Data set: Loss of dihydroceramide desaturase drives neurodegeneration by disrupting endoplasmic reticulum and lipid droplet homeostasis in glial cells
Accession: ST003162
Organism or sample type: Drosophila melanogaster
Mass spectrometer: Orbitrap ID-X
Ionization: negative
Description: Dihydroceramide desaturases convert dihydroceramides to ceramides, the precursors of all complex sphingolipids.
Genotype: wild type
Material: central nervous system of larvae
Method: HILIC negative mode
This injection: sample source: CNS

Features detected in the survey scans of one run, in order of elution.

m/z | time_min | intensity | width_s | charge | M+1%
164.072 | 0.31 | 3.0e3 | 34 | - | -
135.056 | 0.31 | 2.9e3 | 15 | - | -
234.924 | 0.31 | 2.8e3 | 13 | - | -
146.046 | 0.31 | 2.6e3 | 11 | - | -
96.985 | 0.31 | 2.5e3 | 19 | - | -
183.067 | 0.31 | 2.0e3 | 19 | - | -
143.036 | 0.31 | 1.9e3 | 30 | - | -
151.051 | 0.31 | 1.9e3 | 13 | - | -
135.943 | 0.34 | 1.1e4 | 9 | 1 | 18
91.029 | 0.34 | 7.9e3 | 17 | - | -
101.061 | 0.34 | 4.0e3 | 8 | - | -
94.030 | 0.34 | 2.5e3 | 15 | - | -
129.092 | 0.34 | 2.4e3 | 11 | - | -
127.040 | 0.34 | 2.1e3 | 19 | - | -
157.052 | 0.37 | 1.2e4 | 15 | - | -
68.013 | 0.37 | 7.3e3 | 9 | - | -
117.929 | 0.37 | 5.8e3 | 36 | - | -
142.051 | 0.37 | 5.6e3 | 15 | - | -
120.057 | 0.37 | 5.3e3 | 13 | - | -
143.108 | 0.37 | 4.6e3 | 11 | - | -
132.057 | 0.37 | 4.1e3 | 26 | - | -
144.057 | 0.37 | 3.9e3 | 21 | - | -
147.030 | 0.37 | 3.8e3 | 15 | - | -
123.056 | 0.37 | 3.6e3 | 34 | - | -
127.051 | 0.37 | 3.4e3 | 11 | - | -
105.046 | 0.37 | 3.3e3 | 15 | - | -
166.051 | 0.37 | 3.3e3 | 17 | - | -
139.051 | 0.37 | 3.2e3 | 15 | - | -
124.040 | 0.37 | 3.0e3 | 19 | - | -
119.035 | 0.37 | 2.2e3 | 8 | - | -
298.914 | 0.37 | 2.1e3 | 32 | - | -
124.052 | 0.37 | 2.1e3 | 32 | - | -
87.003 | 0.37 | 2.0e3 | 32 | - | -
166.052 | 0.40 | 1.7e4 | 17 | - | -
154.947 | 0.40 | 8.7e3 | 28 | - | -
114.020 | 0.40 | 8.5e3 | 36 | - | -
96.009 | 0.40 | 6.6e3 | 13 | - | -
75.009 | 0.40 | 5.0e3 | 17 | - | -
141.030 | 0.40 | 4.8e3 | 13 | - | -
110.025 | 0.40 | 4.8e3 | 17 | - | -
101.024 | 0.40 | 4.4e3 | 19 | - | -
155.046 | 0.40 | 4.2e3 | 17 | - | -
135.045 | 0.40 | 4.1e3 | 36 | - | -
154.026 | 0.40 | 4.0e3 | 36 | - | -
148.040 | 0.40 | 4.0e3 | 19 | - | -
111.056 | 0.40 | 4.0e3 | 32 | - | -
145.050 | 0.40 | 3.1e3 | 28 | - | -
187.097 | 0.40 | 2.6e3 | 19 | - | -
113.061 | 0.40 | 2.6e3 | 32 | - | -
146.036 | 0.40 | 2.1e3 | 30 | - | -
217.022 | 0.40 | 2.0e3 | 34 | - | -
197.958 | 0.40 | 1.8e3 | 30 | - | -
134.047 | 0.43 | 1.2e4 | 11 | - | -
112.004 | 0.43 | 4.5e3 | 8 | - | -
143.071 | 0.43 | 2.5e3 | 28 | - | -
92.033 | 0.43 | 2.5e3 | 8 | - | -
146.046 | 0.43 | 2.5e3 | 8 | - | -
74.991 | 0.43 | 2.1e3 | 23 | - | -
98.967 | 0.43 | 1.9e3 | 9 | - | -
110.036 | 0.43 | 1.9e3 | 26 | - | -
93.009 | 0.47 | 2.4e4 | 21 | - | -
74.025 | 0.47 | 2.1e4 | 45 | - | -
95.980 | 0.47 | 1.9e4 | 47 | - | -
76.970 | 0.47 | 1.8e4 | 21 | - | -
255.229 | 0.47 | 1.7e4 | 21 | - | -
157.052 | 0.47 | 1.2e4 | 11 | - | -
116.927 | 0.47 | 9.9e3 | 11 | - | -
126.903 | 0.47 | 8.9e3 | 21 | - | -
169.098 | 0.47 | 8.4e3 | 24 | 1 | 16
235.954 | 0.47 | 6.3e3 | 30 | - | -
114.935 | 0.47 | 5.6e3 | 30 | - | -
170.997 | 0.47 | 5.4e3 | 8 | - | -
171.067 | 0.47 | 4.9e3 | 21 | - | -
272.884 | 0.47 | 4.4e3 | 30 | - | -
171.103 | 0.47 | 4.3e3 | 30 | - | -
156.041 | 0.47 | 4.1e3 | 21 | - | -
139.938 | 0.47 | 3.5e3 | 15 | - | -
95.979 | 0.47 | 3.3e3 | 34 | - | -
119.024 | 0.47 | 2.9e3 | 34 | - | -
153.030 | 0.47 | 2.7e3 | 34 | - | -
157.087 | 0.47 | 2.3e3 | 32 | - | -
134.036 | 0.47 | 2.3e3 | 17 | - | -
167.036 | 0.47 | 2.1e3 | 15 | - | -
93.001 | 0.50 | 1.9e4 | 41 | - | -
258.921 | 0.50 | 8.2e3 | 28 | - | -
198.954 | 0.50 | 7.9e3 | 32 | - | -
133.041 | 0.50 | 5.8e3 | 30 | - | -
136.051 | 0.50 | 5.1e3 | 11 | - | -
137.036 | 0.50 | 4.9e3 | 28 | - | -
81.046 | 0.50 | 2.8e3 | 24 | - | -
150.056 | 0.50 | 2.5e3 | 17 | - | -
335.903 | 0.50 | 2.2e3 | 19 | - | -
158.082 | 0.50 | 2.0e3 | 34 | - | -
103.040 | 0.53 | 2.0e4 | 24 | - | -
111.937 | 0.53 | 4.2e3 | 21 | - | -
114.934 | 0.53 | 3.1e3 | 28 | - | -
115.051 | 0.53 | 2.0e3 | 9 | - | -
129.056 | 0.56 | 5.0e3 | 17 | - | -
136.040 | 0.56 | 3.0e3 | 26 | - | -
146.046 | 0.56 | 2.4e3 | 15 | - | -
127.040 | 0.56 | 2.2e3 | 13 | - | -
138.019 | 0.56 | 1.9e3 | 19 | - | -
172.958 | 0.59 | 8.0e3 | 21 | - | -
336.899 | 0.59 | 6.6e3 | 26 | 1 | 19
141.030 | 0.59 | 5.7e3 | 17 | - | -
148.040 | 0.59 | 5.6e3 | 13 | - | -
159.031 | 0.59 | 5.4e3 | 36 | - | -
123.902 | 0.59 | 4.4e3 | 8 | - | -
99.045 | 0.59 | 3.0e3 | 28 | - | -
100.040 | 0.59 | 2.9e3 | 28 | - | -
339.928 | 0.59 | 2.9e3 | 23 | - | -
144.975 | 0.59 | 2.8e3 | 15 | - | -
190.073 | 0.59 | 2.8e3 | 34 | - | -
112.040 | 0.59 | 2.7e3 | 23 | - | -
94.005 | 0.59 | 2.4e3 | 24 | - | -
135.056 | 0.59 | 2.3e3 | 15 | - | -
123.020 | 0.59 | 2.1e3 | 32 | - | -
127.015 | 0.59 | 2.0e3 | 28 | - | -
103.015 | 0.59 | 1.9e3 | 32 | - | -
276.932 | 0.62 | 8.2e3 | 30 | - | -
108.020 | 0.62 | 4.9e3 | 36 | - | -
156.041 | 0.62 | 4.1e3 | 13 | - | -
122.025 | 0.62 | 2.5e3 | 19 | - | -
87.008 | 0.62 | 2.0e3 | 32 | - | -
118.030 | 0.62 | 1.9e3 | 28 | - | -
101.061 | 0.65 | 5.8e3 | 22 | - | -
85.004 | 0.65 | 3.4e3 | 28 | - | -
110.940 | 0.65 | 2.8e3 | 30 | - | -
146.966 | 0.65 | 2.0e3 | 7 | - | -
109.942 | 0.68 | 1.6e4 | 40 | - | -
170.997 | 0.68 | 7.9e3 | 13 | - | -
118.051 | 0.68 | 7.8e3 | 36 | - | -
168.050 | 0.68 | 4.8e3 | 36 | - | -
113.034 | 0.68 | 3.1e3 | 36 | - | -
92.025 | 0.68 | 2.5e3 | 34 | - | -
82.041 | 0.68 | 2.3e3 | 7 | - | -
155.071 | 0.68 | 2.2e3 | 11 | - | -
120.020 | 0.68 | 2.1e3 | 34 | - | -
135.020 | 0.68 | 2.0e3 | 15 | - | -
112.984 | 0.72 | 1.0e4 | 7 | - | -
138.031 | 0.72 | 9.9e3 | 32 | - | -
105.046 | 0.72 | 5.2e3 | 20 | - | -
136.943 | 0.72 | 5.1e3 | 34 | - | -
162.031 | 0.72 | 3.8e3 | 34 | - | -
122.036 | 0.72 | 3.1e3 | 34 | - | -
115.051 | 0.72 | 2.9e3 | 9 | - | -
201.113 | 0.72 | 2.7e3 | 34 | - | -
127.040 | 0.72 | 2.4e3 | 7 | - | -
164.046 | 0.72 | 2.3e3 | 34 | - | -
158.047 | 0.72 | 2.2e3 | 34 | - | -
113.036 | 0.75 | 2.0e4 | 44 | - | -
117.019 | 0.75 | 7.6e3 | 7 | - | -
125.036 | 0.75 | 6.5e3 | 28 | - | -
171.068 | 0.75 | 6.0e3 | 15 | - | -
130.087 | 0.77 | 2.5e4 | 41 | - | -
93.009 | 0.77 | 2.4e4 | 38 | - | -
325.166 | 0.77 | 2.3e4 | 7 | - | -
169.098 | 0.77 | 1.4e4 | 25 | - | -
88.004 | 0.77 | 1.1e4 | 37 | - | -
116.035 | 0.77 | 9.0e3 | 37 | - | -
130.931 | 0.80 | 2.3e4 | 45 | - | -
85.029 | 0.80 | 1.6e4 | 42 | - | -
96.977 | 0.80 | 1.6e4 | 45 | - | -
68.013 | 0.80 | 1.5e4 | 28 | - | -
87.045 | 0.80 | 1.5e4 | 21 | - | -
255.124 | 0.80 | 1.3e4 | 13 | - | -
101.024 | 0.80 | 1.1e4 | 13 | - | -
157.051 | 0.83 | 2.6e4 | 10 | - | -
779.470 | 0.83 | 2.5e4 | 8 | - | -
390.745 | 0.83 | 2.4e4 | 7 | - | -
121.029 | 0.83 | 1.9e4 | 17 | - | -
209.154 | 0.83 | 1.8e4 | 10 | - | -
193.087 | 0.83 | 1.8e4 | 8 | - | -
107.025 | 0.83 | 1.7e4 | 52 | - | -
112.052 | 0.83 | 1.7e4 | 59 | - | -
87.009 | 0.83 | 1.7e4 | 38 | - | -
80.965 | 0.83 | 1.6e4 | 62 | - | -
74.990 | 0.83 | 1.6e4 | 12 | - | -
77.014 | 0.83 | 1.5e4 | 12 | - | -
69.009 | 0.83 | 1.4e4 | 12 | - | -
146.025 | 0.83 | 1.4e4 | 15 | - | -
144.057 | 0.83 | 1.4e4 | 12 | - | -
82.030 | 0.83 | 1.3e4 | 45 | - | -
114.056 | 0.83 | 1.3e4 | 13 | - | -
295.227 | 0.86 | 2.5e4 | 8 | - | -
187.134 | 0.86 | 2.0e4 | 12 | - | -
106.041 | 0.86 | 1.6e4 | 38 | - | -
145.050 | 0.86 | 1.5e4 | 12 | - | -
111.020 | 0.86 | 1.5e4 | 34 | - | -
271.119 | 0.86 | 1.4e4 | 17 | - | -
132.056 | 0.86 | 1.3e4 | 13 | - | -
73.029 | 0.86 | 1.3e4 | 23 | - | -
89.024 | 0.86 | 1.3e4 | 44 | - | -
76.969 | 0.86 | 1.3e4 | 13 | - | -
134.047 | 0.89 | 2.3e4 | 29 | - | -
116.025 | 0.89 | 2.2e4 | 62 | - | -
96.970 | 0.89 | 1.5e4 | 15 | - | -
141.020 | 0.89 | 1.5e4 | 44 | - | -
159.066 | 0.89 | 1.4e4 | 10 | - | -
259.119 | 0.89 | 1.3e4 | 25 | - | -
123.902 | 0.89 | 1.3e4 | 19 | - | -
95.025 | 0.89 | 1.3e4 | 55 | - | -
148.040 | 0.89 | 1.2e4 | 12 | - | -
243.124 | 0.89 | 9.0e3 | 13 | - | -
117.056 | 0.89 | 8.3e3 | 12 | - | -
116.072 | 0.91 | 1.1e4 | 64 | - | -
85.029 | 0.94 | 1.4e4 | 17 | - | -
213.113 | 0.94 | 1.4e4 | 10 | - | -
149.059 | 0.97 | 2.3e4 | 7 | - | -
172.106 | 0.97 | 1.8e4 | 7 | - | -
199.098 | 0.97 | 1.3e4 | 15 | - | -
159.066 | 1.00 | 1.8e4 | 15 | - | -
88.004 | 1.00 | 1.1e4 | 13 | - | -
202.079 | 1.02 | 5.1e3 | 12 | - | -
87.045 | 1.08 | 1.6e4 | 13 | - | -
211.134 | 1.08 | 1.5e4 | 23 | - | -
92.022 | 1.08 | 1.3e4 | 15 | - | -
133.040 | 1.08 | 1.2e4 | 13 | - | -
84.009 | 1.08 | 1.2e4 | 15 | - | -
171.067 | 1.08 | 1.2e4 | 10 | - | -
167.071 | 1.08 | 1.0e4 | 17 | - | -
110.025 | 1.08 | 1.0e4 | 17 | - | -
273.135 | 1.08 | 9.3e3 | 15 | - | -
136.051 | 1.08 | 8.7e3 | 20 | - | -
109.040 | 1.08 | 8.4e3 | 12 | - | -
85.004 | 1.08 | 8.0e3 | 17 | - | -
119.025 | 1.11 | 2.4e4 | 59 | - | -
129.055 | 1.11 | 2.1e4 | 25 | - | -
814.526 | 1.11 | 1.9e4 | 7 | - | -
208.065 | 1.13 | 2.3e4 | 7 | - | -
142.051 | 1.13 | 2.3e4 | 12 | - | -
297.107 | 1.13 | 1.5e4 | 5 | - | -
141.020 | 1.13 | 1.3e4 | 8 | - | -
235.083 | 1.13 | 9.2e3 | 8 | - | -
148.040 | 1.13 | 8.3e3 | 14 | - | -
76.970 | 1.16 | 2.5e4 | 25 | - | -
178.051 | 1.16 | 2.2e4 | 8 | - | -
157.052 | 1.16 | 1.9e4 | 8 | - | -
163.029 | 1.16 | 1.6e4 | 7 | - | -
87.009 | 1.16 | 1.5e4 | 7 | - | -
117.056 | 1.16 | 1.2e4 | 7 | - | -
106.041 | 1.16 | 1.1e4 | 7 | - | -
82.030 | 1.16 | 1.1e4 | 7 | - | -
118.051 | 1.16 | 9.7e3 | 7 | - | -
173.045 | 1.16 | 8.0e3 | 8 | - | -
96.009 | 1.16 | 8.0e3 | 10 | - | -
130.041 | 1.16 | 6.0e3 | 7 | - | -
77.014 | 1.16 | 5.8e3 | 8 | - | -
132.020 | 1.16 | 5.6e3 | 7 | - | -
136.040 | 1.16 | 5.3e3 | 7 | - | -
241.108 | 1.16 | 5.2e3 | 7 | - | -
94.013 | 1.16 | 4.5e3 | 8 | - | -
297.153 | 1.16 | 4.4e3 | 10 | - | -
156.057 | 1.16 | 3.4e3 | 8 | - | -
146.036 | 1.16 | 3.1e3 | 12 | - | -
73.029 | 1.19 | 2.0e4 | 10 | - | -
134.047 | 1.19 | 1.5e4 | 7 | - | -
138.031 | 1.19 | 1.1e4 | 9 | - | -
122.024 | 1.19 | 1.0e4 | 7 | - | -
217.108 | 1.19 | 7.9e3 | 8 | - | -
114.056 | 1.19 | 7.6e3 | 16 | - | -
147.030 | 1.19 | 6.7e3 | 7 | - | -
144.030 | 1.19 | 5.4e3 | 5 | - | -
136.943 | 1.19 | 5.1e3 | 7 | - | -
159.031 | 1.19 | 5.0e3 | 7 | - | -
94.030 | 1.19 | 4.7e3 | 7 | - | -
117.046 | 1.19 | 4.6e3 | 5 | - | -
93.019 | 1.19 | 4.2e3 | 8 | - | -
113.024 | 1.19 | 4.0e3 | 7 | - | -
122.036 | 1.19 | 2.9e3 | 9 | - | -
156.066 | 1.19 | 2.9e3 | 7 | - | -
130.051 | 1.22 | 1.6e4 | 8 | - | -
169.098 | 1.22 | 1.6e4 | 8 | - | -
155.046 | 1.22 | 1.1e4 | 7 | - | -
100.040 | 1.22 | 8.9e3 | 7 | - | -
160.061 | 1.22 | 7.4e3 | 7 | - | -
146.046 | 1.22 | 6.4e3 | 10 | - | -
170.996 | 1.22 | 5.6e3 | 7 | - | -
139.051 | 1.22 | 4.9e3 | 12 | - | -
174.956 | 1.22 | 4.4e3 | 7 | - | -
111.056 | 1.22 | 4.3e3 | 10 | - | -
155.002 | 1.22 | 3.6e3 | 7 | - | -
231.087 | 1.22 | 3.3e3 | 9 | - | -
141.030 | 1.25 | 1.2e4 | 9 | - | -
91.029 | 1.25 | 1.2e4 | 7 | - | -
156.041 | 1.25 | 1.0e4 | 12 | - | -
215.056 | 1.25 | 9.7e3 | 9 | - | -
229.072 | 1.25 | 7.7e3 | 10 | - | -
156.946 | 1.25 | 7.6e3 | 9 | - | -
154.947 | 1.25 | 5.6e3 | 7 | - | -
110.036 | 1.25 | 2.3e3 | 11 | - | -
129.019 | 1.28 | 2.2e4 | 14 | - | -
205.072 | 1.28 | 8.9e3 | 14 | - | -
154.026 | 1.28 | 8.1e3 | 10 | - | -
161.045 | 1.28 | 5.4e3 | 10 | - | -
165.030 | 1.28 | 3.6e3 | 16 | - | -
217.021 | 1.28 | 3.0e3 | 16 | - | -
74.025 | 1.31 | 2.6e4 | 16 | - | -
163.033 | 1.31 | 2.1e4 | 7 | - | -
170.997 | 1.31 | 6.8e3 | 7 | - | -
102.056 | 1.31 | 5.7e3 | 15 | - | -
714.507 | 1.31 | 5.6e3 | 31 | - | -
115.002 | 1.31 | 5.6e3 | 9 | - | -
100.040 | 1.31 | 5.3e3 | 18 | - | -
306.077 | 1.31 | 4.8e3 | 13 | - | -
99.926 | 1.31 | 4.7e3 | 16 | - | -
144.975 | 1.31 | 2.7e3 | 18 | - | -
194.906 | 1.34 | 2.0e4 | 15 | - | -
154.947 | 1.34 | 1.6e4 | 13 | - | -
172.958 | 1.34 | 1.4e4 | 15 | - | -
115.051 | 1.34 | 3.8e3 | 18 | - | -
232.925 | 1.34 | 2.6e3 | 18 | - | -
208.935 | 1.34 | 2.2e3 | 13 | - | -
112.040 | 1.34 | 2.2e3 | 9 | - | -
166.052 | 1.37 | 2.2e4 | 7 | 1 | 7
118.051 | 1.37 | 5.8e3 | 40 | - | -
101.024 | 1.37 | 4.6e3 | 7 | - | -
272.884 | 1.37 | 2.9e3 | 16 | - | -
86.025 | 1.37 | 2.5e3 | 18 | - | -
194.082 | 1.37 | 2.3e3 | 24 | - | -
131.061 | 1.40 | 1.4e4 | 20 | 1 | 8
77.013 | 1.40 | 7.6e3 | 18 | - | -
123.012 | 1.40 | 2.8e3 | 11 | - | -
186.974 | 1.40 | 1.9e3 | 7 | - | -
74.025 | 1.43 | 2.3e4 | 15 | - | -
96.977 | 1.43 | 8.7e3 | 15 | - | -
141.021 | 1.43 | 7.2e3 | 16 | - | -
108.995 | 1.43 | 5.4e3 | 16 | - | -
181.014 | 1.43 | 5.0e3 | 9 | - | -
195.906 | 1.43 | 2.4e3 | 13 | - | -
104.024 | 1.46 | 9.1e3 | 13 | - | -
116.072 | 1.46 | 8.0e3 | 36 | - | -
109.039 | 1.46 | 7.0e3 | 15 | - | -
114.056 | 1.46 | 6.5e3 | 11 | - | -
235.954 | 1.46 | 5.6e3 | 16 | - | -
142.051 | 1.46 | 5.1e3 | 52 | - | -
336.899 | 1.46 | 4.0e3 | 20 | 1 | 25
129.056 | 1.46 | 4.0e3 | 11 | - | -
130.051 | 1.46 | 3.5e3 | 11 | - | -
123.056 | 1.46 | 2.7e3 | 13 | - | -
215.047 | 1.46 | 2.1e3 | 13 | - | -
298.914 | 1.46 | 1.9e3 | 16 | - | -
228.205 | 1.46 | 1.9e3 | 20 | - | -
255.229 | 1.49 | 2.1e4 | 16 | - | -
148.040 | 1.49 | 8.3e3 | 25 | - | -
112.004 | 1.49 | 5.4e3 | 9 | - | -
79.030 | 1.49 | 4.8e3 | 11 | - | -
108.020 | 1.49 | 4.7e3 | 11 | - | -
110.025 | 1.49 | 4.5e3 | 15 | - | -
269.213 | 1.49 | 3.9e3 | 15 | - | -
94.013 | 1.49 | 3.7e3 | 18 | - | -
77.014 | 1.49 | 3.7e3 | 20 | - | -
117.929 | 1.49 | 3.2e3 | 22 | - | -
275.936 | 1.49 | 2.1e3 | 20 | - | -
213.186 | 1.49 | 1.9e3 | 15 | - | -
82.030 | 1.52 | 1.1e4 | 16 | - | -
137.940 | 1.52 | 9.4e3 | 11 | - | -
105.046 | 1.52 | 7.3e3 | 7 | - | -
171.139 | 1.52 | 6.5e3 | 7 | - | -
144.057 | 1.52 | 5.2e3 | 11 | - | -
93.001 | 1.52 | 4.5e3 | 7 | - | -
101.061 | 1.52 | 4.3e3 | 9 | - | -
99.045 | 1.52 | 3.8e3 | 20 | - | -
93.035 | 1.52 | 3.6e3 | 9 | - | -
122.036 | 1.52 | 3.3e3 | 11 | - | -
115.076 | 1.52 | 3.3e3 | 9 | - | -
127.051 | 1.52 | 2.7e3 | 16 | - | -
94.030 | 1.52 | 2.6e3 | 31 | - | -
168.020 | 1.52 | 2.0e3 | 22 | - | -
122.025 | 1.52 | 1.9e3 | 11 | - | -
143.035 | 1.55 | 2.2e4 | 25 | 1 | 8
121.028 | 1.55 | 1.4e4 | 7 | - | -
198.954 | 1.55 | 1.3e4 | 20 | - | -
716.527 | 1.55 | 9.0e3 | 31 | - | -
88.040 | 1.55 | 8.1e3 | 9 | 1 | 13
133.041 | 1.55 | 7.2e3 | 13 | - | -
742.543 | 1.55 | 5.9e3 | 27 | 1 | 52
237.092 | 1.55 | 4.7e3 | 52 | - | -
165.014 | 1.55 | 4.1e3 | 7 | - | -
162.067 | 1.55 | 3.2e3 | 11 | - | -
740.527 | 1.55 | 3.1e3 | 25 | 1 | 61
103.015 | 1.55 | 2.5e3 | 7 | - | -
111.937 | 1.55 | 2.4e3 | 5 | - | -
248.974 | 1.55 | 2.2e3 | 20 | - | -
160.015 | 1.55 | 2.2e3 | 16 | - | -
154.942 | 1.55 | 2.1e3 | 22 | - | -
84.028 | 1.55 | 2.0e3 | 16 | - | -
69.009 | 1.55 | 1.9e3 | 16 | - | -
326.187 | 1.55 | 1.8e3 | 15 | - | -
134.036 | 1.55 | 1.8e3 | 16 | - | -
181.072 | 1.55 | 1.8e3 | 24 | - | -
120.057 | 1.58 | 7.5e3 | 11 | - | -
112.052 | 1.58 | 7.0e3 | 18 | - | -
714.512 | 1.58 | 6.3e3 | 25 | 1 | 46
146.966 | 1.58 | 4.6e3 | 7 | - | -
144.020 | 1.58 | 4.2e3 | 22 | - | -
144.975 | 1.58 | 2.9e3 | 16 | - | -
176.046 | 1.58 | 2.4e3 | 11 | - | -
205.867 | 1.58 | 1.9e3 | 11 | - | -
109.942 | 1.61 | 9.8e3 | 9 | - | -
